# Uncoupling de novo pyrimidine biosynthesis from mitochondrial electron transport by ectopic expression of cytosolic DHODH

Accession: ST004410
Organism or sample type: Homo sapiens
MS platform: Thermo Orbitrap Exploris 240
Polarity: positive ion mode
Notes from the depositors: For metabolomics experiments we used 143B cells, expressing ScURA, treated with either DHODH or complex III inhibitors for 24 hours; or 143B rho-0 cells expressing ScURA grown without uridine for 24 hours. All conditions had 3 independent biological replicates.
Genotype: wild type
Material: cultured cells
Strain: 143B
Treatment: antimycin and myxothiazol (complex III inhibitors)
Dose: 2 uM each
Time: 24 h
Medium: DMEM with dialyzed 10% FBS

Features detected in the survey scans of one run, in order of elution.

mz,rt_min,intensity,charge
70.351,10.32,6.9e4,-
428.276,10.32,6.7e4,-
715.228,10.32,6.4e4,-
463.999,10.32,6.2e4,-
245.077,10.32,5.8e4,-
350.057,10.33,3.4e5,1
409.157,10.33,2.9e5,-
307.091,10.33,1.2e5,-
775.211,10.33,1.1e5,-
257.153,10.33,8.0e4,-
482.057,10.33,7.6e4,-
517.181,10.33,6.3e4,-
369.089,10.33,6.2e4,-
845.441,10.33,5.9e4,-
448.034,10.35,2.9e5,-
775.569,10.35,1.7e5,-
723.664,10.35,1.5e5,-
705.056,10.35,1.4e5,2
775.283,10.35,1.2e5,-
739.574,10.35,1.0e5,-
723.999,10.35,9.3e4,-
442.017,10.35,8.3e4,-
372.039,10.35,5.8e4,-
434.985,10.36,1.5e5,-
769.152,10.36,1.4e5,-
788.878,10.36,1.4e5,-
424.102,10.36,1.4e5,-
769.061,10.36,1.2e5,-
777.341,10.36,1.1e5,-
704.973,10.36,1.0e5,-
882.593,10.36,8.6e4,-
845.297,10.36,6.9e4,-
739.699,10.36,6.8e4,-
706.226,10.36,6.2e4,-
705.140,10.38,1.7e5,-
470.016,10.38,7.4e4,-
306.076,10.38,6.7e4,-
723.865,10.40,2.7e5,-
739.762,10.40,1.2e5,-
236.957,10.40,9.7e4,-
